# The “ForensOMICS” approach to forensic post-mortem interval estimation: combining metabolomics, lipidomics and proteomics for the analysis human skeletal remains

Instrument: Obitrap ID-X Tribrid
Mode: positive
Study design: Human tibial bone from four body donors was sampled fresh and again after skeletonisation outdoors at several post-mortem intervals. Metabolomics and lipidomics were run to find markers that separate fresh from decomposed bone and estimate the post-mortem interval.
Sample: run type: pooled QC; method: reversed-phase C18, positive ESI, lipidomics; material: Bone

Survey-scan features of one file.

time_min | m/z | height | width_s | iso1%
6.95 | 658.4740 | 6.1e5 | 10 | -
6.95 | 585.4426 | 6.0e5 | 8 | -
6.95 | 570.4204 | 5.7e5 | 3 | -
6.95 | 716.5518 | 5.4e5 | 5 | -
6.95 | 612.5038 | 5.3e5 | 3 | -
6.95 | 911.7348 | 5.1e5 | 2 | -
6.96 | 859.1023 | 7.0e5 | 6 | -
6.96 | 538.0107 | 6.3e5 | 7 | -
6.96 | 724.5712 | 5.1e5 | 4 | -
6.99 | 1026.3175 | 1.0e6 | 6 | 97
7.03 | 1029.3170 | 5.2e5 | 6 | -
7.04 | 469.8628 | 6.4e5 | 8 | -
7.04 | 484.3801 | 5.1e5 | 6 | -
7.05 | 808.6649 | 1.9e6 | 10 | 65
7.05 | 836.6955 | 1.5e6 | 10 | 59
7.05 | 709.4450 | 1.1e6 | 5 | 31
7.05 | 834.6815 | 8.6e5 | 10 | -
7.05 | 608.5245 | 7.4e5 | 5 | -
7.05 | 510.4363 | 6.7e5 | 7 | -
7.05 | 583.7447 | 6.3e5 | 10 | -
7.05 | 813.6200 | 6.3e5 | 11 | -
7.05 | 946.6533 | 6.0e5 | 7 | -
7.05 | 580.4930 | 5.8e5 | 6 | -
7.05 | 493.9851 | 5.2e5 | 22 | -
7.12 | 544.5087 | 6.5e5 | 6 | -
7.13 | 584.5011 | 1.9e6 | 3 | 33
7.13 | 910.7295 | 1.6e6 | 9 | 67
7.13 | 982.7880 | 1.5e6 | 10 | 43
7.13 | 611.4639 | 1.4e6 | 3 | -
7.13 | 796.6280 | 1.3e6 | 9 | 53
7.13 | 621.5424 | 1.3e6 | 4 | -
7.13 | 867.7091 | 1.2e6 | 9 | -
7.13 | 780.6342 | 1.2e6 | 10 | 46
7.13 | 882.7007 | 1.2e6 | 9 | 82
7.13 | 950.7249 | 1.2e6 | 11 | -
7.13 | 806.6498 | 1.1e6 | 8 | 54
7.13 | 562.5191 | 1.1e6 | 5 | 35
7.13 | 555.4380 | 1.0e6 | 5 | -
7.13 | 1004.7738 | 9.7e5 | 5 | 36
7.13 | 731.4577 | 9.6e5 | 8 | -
7.13 | 970.7527 | 9.6e5 | 7 | -
7.13 | 956.7723 | 9.2e5 | 9 | -
7.13 | 622.5448 | 8.7e5 | 3 | -
7.13 | 768.5917 | 8.6e5 | 6 | 49
7.13 | 534.4858 | 8.6e5 | 2 | -
7.13 | 977.7440 | 8.5e5 | 5 | -
7.13 | 812.6587 | 8.4e5 | 9 | -
7.13 | 996.7674 | 8.2e5 | 9 | -
7.13 | 1008.8030 | 8.2e5 | 12 | -
7.13 | 784.6283 | 7.1e5 | 10 | -
7.13 | 1007.7931 | 7.0e5 | 14 | -
7.13 | 998.7832 | 6.9e5 | 8 | 44
7.13 | 983.7145 | 6.8e5 | 11 | -
7.13 | 1013.8027 | 6.6e5 | 7 | -
7.13 | 1022.7834 | 6.0e5 | 9 | -
7.13 | 512.5037 | 5.9e5 | 5 | -
7.13 | 836.6591 | 5.9e5 | 6 | -
7.13 | 880.6842 | 5.8e5 | 8 | 66
7.13 | 689.5227 | 5.6e5 | 12 | -
7.13 | 994.8206 | 5.2e5 | 9 | -
7.13 | 928.7381 | 5.0e5 | 6 | -
7.13 | 823.0747 | 4.9e5 | 11 | -
7.13 | 952.7421 | 1.7e6 | 9 | 96
7.13 | 994.7514 | 9.9e5 | 11 | 52
7.13 | 703.5757 | 9.6e5 | 2 | -
7.13 | 705.5895 | 5.0e5 | 5 | -
7.15 | 840.6907 | 1.1e6 | 6 | 62
7.15 | 822.6442 | 1.1e6 | 7 | -
7.15 | 782.6129 | 9.2e5 | 8 | 46
7.15 | 578.5133 | 7.8e5 | 10 | -
7.15 | 1038.8181 | 6.7e5 | 9 | -
7.15 | 958.7329 | 6.4e5 | 7 | 62
7.15 | 606.5093 | 5.4e5 | 5 | -
7.16 | 826.6743 | 1.0e6 | 10 | 60
7.16 | 670.5248 | 7.5e5 | 5 | 52
7.16 | 770.6119 | 6.7e5 | 10 | 66
7.16 | 864.6903 | 6.5e5 | 10 | -
7.16 | 909.7203 | 1.9e6 | 7 | -
7.16 | 369.3522 | 1.2e6 | 5 | -
7.16 | 976.7433 | 7.0e5 | 9 | -
7.16 | 808.6277 | 6.6e5 | 10 | 70
7.17 | 892.7215 | 1.4e6 | 14 | 68
7.17 | 742.5743 | 1.3e6 | 6 | 45
7.17 | 866.7061 | 1.3e6 | 10 | -
7.17 | 894.7352 | 9.5e5 | 15 | -
7.17 | 794.6088 | 9.2e5 | 7 | 49
7.17 | 1012.8000 | 8.7e5 | 8 | -
7.17 | 838.6746 | 6.9e5 | 9 | 60
7.17 | 984.8023 | 5.6e5 | 9 | -
7.18 | 972.7698 | 1.1e6 | 8 | 60
7.19 | 724.5708 | 5.6e5 | 7 | -
7.20 | 569.4532 | 1.4e6 | 3 | -
7.20 | 1040.8291 | 8.0e5 | 9 | -
7.20 | 819.5102 | 7.4e5 | 24 | -
7.20 | 1000.7992 | 6.0e5 | 5 | -
7.20 | 957.7771 | 5.3e5 | 7 | -
7.20 | 568.4937 | 5.0e5 | 3 | -
7.22 | 656.5815 | 2.2e6 | 4 | 43
7.22 | 628.5505 | 1.5e6 | 7 | 47
7.22 | 1006.7891 | 1.1e6 | 12 | -
7.22 | 604.5295 | 1.0e6 | 10 | -
7.22 | 633.5059 | 1.0e6 | 7 | -
7.22 | 810.6435 | 7.5e5 | 10 | -
7.22 | 696.5405 | 6.7e5 | 5 | -
7.22 | 985.7311 | 6.0e5 | 10 | -
7.22 | 997.7716 | 5.2e5 | 11 | -
7.23 | 546.4853 | 2.0e6 | 5 | -
7.23 | 861.6680 | 1.9e6 | 9 | 54
7.23 | 1184.8432 | 1.6e6 | 10 | -
7.23 | 659.5159 | 1.3e6 | 14 | -
7.23 | 939.6874 | 1.2e6 | 11 | 57
7.23 | 1141.8208 | 1.0e6 | 6 | -
7.23 | 906.6989 | 8.5e5 | 11 | -
7.23 | 913.6729 | 7.4e5 | 10 | -
7.23 | 1066.8460 | 6.7e5 | 4 | -
7.23 | 942.7060 | 6.4e5 | 10 | -
7.23 | 615.5814 | 5.1e5 | 4 | -
7.23 | 852.6526 | 5.0e5 | 10 | -
7.28 | 506.4930 | 1.9e6 | 6 | 41
7.28 | 897.6768 | 6.0e5 | 10 | -
7.32 | 744.5859 | 1.7e6 | 9 | 49
7.32 | 719.6056 | 1.6e6 | 5 | 36
7.32 | 654.5661 | 1.5e6 | 9 | 58
7.32 | 834.2188 | 1.4e6 | 6 | 80
7.32 | 798.6438 | 1.3e6 | 19 | 53
7.32 | 945.6504 | 1.1e6 | 5 | -
7.32 | 632.5245 | 7.5e5 | 5 | -
7.32 | 554.5138 | 7.2e5 | 7 | -
7.32 | 967.6632 | 6.7e5 | 14 | -
7.32 | 536.5037 | 6.6e5 | 5 | -
7.32 | 641.7768 | 5.7e5 | 14 | -
7.32 | 607.5766 | 5.6e5 | 2 | -
7.32 | 862.2497 | 5.6e5 | 6 | -
7.32 | 881.1153 | 5.4e5 | 12 | -
7.32 | 990.1781 | 5.0e5 | 11 | -
7.32 | 864.2490 | 5.0e5 | 5 | -
7.34 | 493.9850 | 5.4e5 | 11 | -
7.38 | 612.5197 | 7.2e5 | 3 | -
7.38 | 522.5973 | 6.8e5 | 4 | -
7.39 | 538.5191 | 1.4e6 | 5 | 37
7.39 | 923.6923 | 1.2e6 | 18 | -
7.39 | 888.6120 | 7.4e5 | 3 | -
7.39 | 890.7063 | 7.2e5 | 7 | -
7.39 | 790.5556 | 7.0e5 | 4 | -
7.39 | 946.6532 | 6.4e5 | 4 | -
7.39 | 613.0950 | 5.6e5 | 28 | -
7.39 | 658.4743 | 5.5e5 | 11 | -
7.39 | 853.6939 | 5.4e5 | 12 | -
7.39 | 524.4519 | 5.3e5 | 17 | -
7.39 | 564.0712 | 5.3e5 | 6 | -
7.39 | 796.6654 | 5.2e5 | 20 | -
7.39 | 1050.8518 | 5.1e5 | 24 | -
7.39 | 642.4457 | 5.1e5 | 4 | -
7.42 | 774.2522 | 5.9e5 | 4 | -
7.43 | 775.2533 | 5.4e5 | 4 | -
7.44 | 680.8054 | 8.8e5 | 8 | -
7.44 | 924.6400 | 7.4e5 | 3 | -
7.44 | 823.0740 | 5.7e5 | 8 | -
7.44 | 602.9436 | 5.3e5 | 41 | -
7.44 | 695.1466 | 5.1e5 | 3 | -
7.45 | 782.5660 | 1.9e6 | 5 | 47
7.45 | 824.6594 | 1.9e6 | 15 | -
7.45 | 569.0688 | 6.5e5 | 11 | -
7.45 | 924.6972 | 5.9e5 | 26 | -
7.45 | 585.4430 | 5.1e5 | 21 | -
7.45 | 705.5141 | 5.0e5 | 18 | -
7.46 | 810.5992 | 2.2e6 | 5 | 52
7.46 | 642.1113 | 5.3e5 | 21 | -
7.53 | 966.7092 | 8.2e5 | 19 | -
7.55 | 783.6365 | 2.1e6 | 6 | 41
7.55 | 552.6860 | 7.7e5 | 11 | -
7.58 | 534.0522 | 2.2e6 | 18 | -
7.58 | 832.6342 | 2.1e6 | 14 | -
7.58 | 876.6599 | 2.1e6 | 16 | -
7.58 | 1140.8171 | 2.1e6 | 5 | 53
7.58 | 1184.8426 | 2.0e6 | 2 | 68
7.58 | 563.4666 | 1.9e6 | 5 | 52
7.58 | 880.6138 | 1.8e6 | 11 | -
7.58 | 943.7217 | 1.8e6 | 13 | -
7.58 | 967.7977 | 1.8e6 | 7 | -
7.58 | 905.6940 | 1.8e6 | 17 | -
7.58 | 974.7980 | 1.7e6 | 23 | -
7.58 | 924.1387 | 1.7e6 | 11 | -
7.58 | 817.6428 | 1.6e6 | 6 | -
7.58 | 568.7344 | 1.4e6 | 7 | -
7.58 | 921.6852 | 1.4e6 | 6 | 37
7.58 | 850.6747 | 1.3e6 | 13 | -
7.58 | 865.5954 | 1.3e6 | 23 | -
7.58 | 954.7557 | 1.3e6 | 8 | -
7.58 | 789.6112 | 1.2e6 | 5 | -
7.58 | 916.7215 | 1.2e6 | 9 | 59
7.58 | 628.4987 | 1.1e6 | 5 | -
7.58 | 646.9698 | 9.2e5 | 12 | -
7.58 | 536.4032 | 7.8e5 | 32 | -
7.58 | 801.0615 | 7.7e5 | 3 | -
7.58 | 820.0115 | 7.6e5 | 5 | -
7.58 | 931.6346 | 7.4e5 | 12 | 69
7.58 | 768.6327 | 7.4e5 | 4 | -
7.58 | 913.7507 | 7.3e5 | 11 | -
7.58 | 994.8220 | 7.3e5 | 15 | -
7.58 | 596.3776 | 7.2e5 | 15 | 69
7.58 | 891.7077 | 7.1e5 | 4 | -
7.58 | 820.5976 | 7.0e5 | 2 | -
7.58 | 629.4684 | 6.6e5 | 14 | -
7.58 | 599.3792 | 6.5e5 | 22 | -
7.58 | 884.7143 | 6.3e5 | 24 | -
7.58 | 761.5474 | 6.1e5 | 13 | -
7.58 | 726.6227 | 6.1e5 | 3 | -
7.58 | 888.6112 | 6.0e5 | 8 | -
7.58 | 1022.8201 | 6.0e5 | 7 | -
7.58 | 747.5648 | 6.0e5 | 16 | -
7.58 | 510.4363 | 5.9e5 | 14 | -
7.58 | 539.5226 | 5.8e5 | 3 | -
7.58 | 983.7938 | 5.7e5 | 12 | 85
7.58 | 864.6884 | 5.5e5 | 3 | -
7.58 | 907.7005 | 5.4e5 | 12 | -
7.58 | 689.5227 | 5.4e5 | 18 | -
7.58 | 842.0244 | 5.4e5 | 4 | -
7.58 | 510.3997 | 5.1e5 | 5 | -
7.59 | 794.6485 | 5.2e5 | 22 | -
7.60 | 567.0267 | 6.1e5 | 15 | -
7.60 | 967.6627 | 5.1e5 | 11 | 162
7.61 | 469.3610 | 9.5e5 | 22 | -
7.62 | 809.6522 | 1.6e6 | 9 | -
7.62 | 478.9750 | 5.2e5 | 22 | -
7.64 | 1100.3359 | 1.2e6 | 4 | 107
7.64 | 851.6776 | 5.9e5 | 24 | -
7.64 | 508.6600 | 5.6e5 | 16 | -
7.64 | 801.5831 | 5.0e5 | 3 | -
7.66 | 519.0423 | 1.5e6 | 23 | -
7.66 | 583.7440 | 7.2e5 | 14 | -
7.66 | 538.0108 | 6.2e5 | 21 | -
7.66 | 493.6505 | 5.8e5 | 11 | -
7.66 | 525.0430 | 5.8e5 | 20 | -
7.66 | 587.4636 | 5.5e5 | 7 | -
7.66 | 683.5001 | 5.5e5 | 10 | -
7.67 | 561.4869 | 1.2e6 | 5 | 36
7.67 | 1076.3034 | 1.0e6 | 5 | 52
7.67 | 841.5230 | 5.0e5 | 7 | -
7.68 | 808.6279 | 5.7e5 | 10 | -
7.69 | 606.5450 | 1.3e6 | 6 | 43
7.70 | 582.5086 | 1.0e6 | 8 | -
7.70 | 578.5135 | 6.4e5 | 9 | -
7.70 | 638.6078 | 5.7e5 | 4 | -
7.70 | 580.5297 | 5.4e5 | 10 | -
7.70 | 489.3939 | 5.3e5 | 3 | -
7.71 | 611.0531 | 6.1e5 | 3 | -
7.71 | 955.7610 | 5.7e5 | 23 | -
7.71 | 1014.8102 | 5.4e5 | 10 | -
7.71 | 718.5340 | 5.2e5 | 11 | -
7.72 | 552.3518 | 9.4e5 | 6 | -
7.72 | 651.7895 | 7.3e5 | 6 | -
7.72 | 514.3907 | 7.1e5 | 20 | -
7.72 | 466.4103 | 6.8e5 | 39 | -
7.72 | 745.6215 | 6.1e5 | 3 | -
7.73 | 553.7247 | 1.7e6 | 18 | -
7.73 | 665.4191 | 1.2e6 | 12 | -
7.73 | 975.8030 | 1.1e6 | 7 | -
7.73 | 616.9592 | 1.0e6 | 25 | -
7.73 | 982.7886 | 1.0e6 | 17 | 42
7.73 | 942.7408 | 9.9e5 | 8 | -
7.73 | 601.4705 | 9.2e5 | 6 | -
7.73 | 945.6502 | 9.1e5 | 11 | 64
7.73 | 709.9464 | 8.4e5 | 10 | -
7.73 | 968.8063 | 8.0e5 | 17 | -
7.73 | 628.4624 | 7.9e5 | 17 | -
7.73 | 523.3358 | 7.9e5 | 10 | -
7.73 | 951.8030 | 7.7e5 | 12 | -
7.73 | 881.1157 | 7.7e5 | 9 | -
7.73 | 564.0719 | 7.6e5 | 6 | -
7.73 | 581.7025 | 7.5e5 | 6 | -
7.73 | 554.3929 | 7.3e5 | 9 | -
7.73 | 1024.8361 | 7.2e5 | 11 | -
7.73 | 749.5386 | 6.9e5 | 10 | -
7.73 | 818.6476 | 6.4e5 | 15 | -
7.73 | 626.6188 | 6.1e5 | 3 | -
7.73 | 564.3585 | 6.1e5 | 26 | -
7.73 | 519.7112 | 6.1e5 | 15 | -
7.73 | 596.7120 | 6.0e5 | 13 | -
7.73 | 932.1364 | 5.8e5 | 15 | -
7.73 | 827.6785 | 5.8e5 | 6 | -
7.73 | 364.3423 | 5.3e5 | 20 | -
7.74 | 910.7319 | 2.2e6 | 11 | 72
7.74 | 1076.0299 | 2.1e6 | 3 | 74
7.74 | 992.8086 | 1.6e6 | 13 | -
7.74 | 583.5767 | 1.4e6 | 5 | 48
7.74 | 923.6366 | 1.3e6 | 4 | -
7.74 | 754.6170 | 1.3e6 | 7 | 40
7.74 | 969.7348 | 1.2e6 | 23 | -
7.74 | 638.9724 | 1.1e6 | 24 | -
7.74 | 902.6271 | 1.1e6 | 17 | -
7.74 | 1097.7941 | 1.1e6 | 4 | -
7.74 | 915.6889 | 1.0e6 | 9 | -
7.74 | 927.7241 | 9.5e5 | 14 | -
7.74 | 673.4951 | 6.9e5 | 28 | -
7.74 | 909.6221 | 6.8e5 | 8 | -
7.74 | 924.7789 | 6.5e5 | 13 | -
7.74 | 819.5101 | 6.4e5 | 13 | 90
7.74 | 1040.8313 | 5.6e5 | 9 | 100
7.74 | 621.8942 | 5.5e5 | 27 | -
7.75 | 726.5871 | 1.9e6 | 7 | 49
7.75 | 953.7411 | 1.3e6 | 12 | -
7.75 | 668.6186 | 9.3e5 | 3 | -
7.75 | 970.7675 | 9.3e5 | 8 | 87
7.75 | 854.6693 | 9.0e5 | 5 | 56
7.75 | 612.4265 | 7.8e5 | 7 | -
7.75 | 981.7773 | 6.8e5 | 21 | -
7.75 | 866.5989 | 6.2e5 | 12 | -
7.75 | 567.3614 | 6.1e5 | 18 | -
7.76 | 566.4775 | 2.1e6 | 6 | 47
7.76 | 896.7502 | 1.0e6 | 10 | 48
7.76 | 582.0367 | 5.5e5 | 7 | -
7.77 | 509.6986 | 8.6e5 | 24 | -
7.77 | 469.8628 | 7.7e5 | 14 | -
7.77 | 549.4518 | 6.8e5 | 4 | -
7.77 | 869.7248 | 6.7e5 | 8 | -
7.78 | 508.6603 | 5.8e5 | 8 | -
7.78 | 811.6843 | 5.0e5 | 9 | -
7.80 | 796.6279 | 1.3e6 | 17 | 63
7.80 | 782.6490 | 9.3e5 | 10 | 59
7.80 | 775.9856 | 7.9e5 | 3 | -
7.80 | 705.5130 | 6.3e5 | 6 | -
7.80 | 567.0269 | 6.2e5 | 8 | -
7.80 | 873.6770 | 5.2e5 | 8 | 83
7.81 | 923.7717 | 1.6e6 | 13 | -
7.81 | 780.6339 | 1.5e6 | 5 | 43
7.81 | 822.6441 | 1.4e6 | 13 | -
7.81 | 925.7083 | 1.3e6 | 11 | 78
7.81 | 976.8140 | 1.2e6 | 12 | 57
7.81 | 877.6634 | 1.2e6 | 2 | -
7.81 | 993.8132 | 1.0e6 | 13 | -
7.81 | 808.6274 | 9.8e5 | 6 | -
7.81 | 810.6804 | 9.6e5 | 10 | -
7.81 | 903.1292 | 8.3e5 | 11 | -
7.81 | 866.7059 | 6.5e5 | 14 | -
7.81 | 724.6088 | 6.1e5 | 7 | -
7.81 | 837.6996 | 5.9e5 | 7 | -
7.81 | 907.6999 | 5.6e5 | 5 | -
7.81 | 829.6787 | 5.4e5 | 5 | -
7.81 | 900.6962 | 5.4e5 | 8 | -
7.81 | 685.5647 | 5.3e5 | 33 | -
7.81 | 813.6202 | 5.2e5 | 4 | -
7.81 | 636.5554 | 5.2e5 | 5 | -
7.83 | 718.5738 | 1.2e6 | 5 | 54
7.83 | 583.0753 | 1.2e6 | 17 | -
7.83 | 834.6446 | 9.0e5 | 8 | -
7.83 | 613.4795 | 6.9e5 | 6 | -
7.83 | 613.0950 | 5.0e5 | 15 | -
7.84 | 546.5245 | 1.5e6 | 6 | 35
7.84 | 823.6471 | 7.9e5 | 13 | -
7.84 | 836.6965 | 7.0e5 | 9 | -
7.84 | 812.6581 | 5.8e5 | 30 | -
7.85 | 586.5164 | 6.1e5 | 4 | -
7.86 | 808.6663 | 6.6e5 | 13 | -
7.86 | 552.6859 | 5.4e5 | 11 | -
7.86 | 892.2966 | 1.7e6 | 4 | 84
7.86 | 920.3273 | 5.6e5 | 3 | 66
7.86 | 827.6785 | 5.0e5 | 5 | -
7.87 | 561.4871 | 6.3e5 | 7 | -
7.89 | 745.6216 | 1.4e6 | 6 | 48
7.89 | 569.0692 | 5.6e5 | 6 | -
7.89 | 864.6894 | 5.5e5 | 15 | -
7.89 | 614.4476 | 5.1e5 | 23 | -
7.91 | 751.5531 | 1.3e6 | 8 | -
7.92 | 707.4928 | 1.7e6 | 7 | -
7.92 | 753.4223 | 9.1e5 | 3 | -
7.92 | 854.6692 | 6.2e5 | 8 | 66
7.92 | 702.5003 | 5.8e5 | 5 | -
7.92 | 599.5020 | 5.6e5 | 3 | -
7.93 | 810.6445 | 2.1e6 | 7 | -
7.93 | 706.4948 | 1.8e6 | 5 | -
7.93 | 721.5067 | 1.2e6 | 3 | -
7.93 | 607.3893 | 1.2e6 | 6 | -
7.93 | 732.5474 | 1.2e6 | 7 | 32
7.93 | 797.6523 | 1.1e6 | 6 | -
7.93 | 708.4378 | 1.0e6 | 8 | -
7.93 | 759.5216 | 6.7e5 | 7 | -
7.93 | 380.3375 | 6.6e5 | 34 | -
7.93 | 582.0372 | 6.2e5 | 11 | -
7.93 | 863.6779 | 6.1e5 | 6 | -
7.93 | 747.4051 | 5.5e5 | 4 | -
7.93 | 617.5133 | 5.4e5 | 6 | -
7.93 | 888.6123 | 5.1e5 | 14 | -
7.93 | 421.3530 | 5.1e5 | 9 | -
7.96 | 552.4831 | 5.3e5 | 9 | -
7.97 | 731.4909 | 1.2e6 | 8 | 57
7.97 | 738.5486 | 1.1e6 | 2 | -
7.97 | 532.4389 | 9.9e5 | 6 | -
7.97 | 778.6181 | 9.6e5 | 16 | -
7.97 | 515.4129 | 8.5e5 | 6 | 45
7.97 | 880.6852 | 6.8e5 | 14 | -
7.97 | 636.5469 | 6.5e5 | 6 | -
7.97 | 848.6605 | 6.2e5 | 4 | -
7.97 | 752.5571 | 6.2e5 | 5 | -
7.97 | 688.4384 | 5.2e5 | 7 | -
7.98 | 598.0852 | 1.1e6 | 7 | -
7.98 | 612.4259 | 9.4e5 | 3 | -
7.98 | 750.5203 | 7.5e5 | 7 | -
7.98 | 771.6380 | 6.1e5 | 4 | -
7.98 | 656.7875 | 5.9e5 | 15 | -
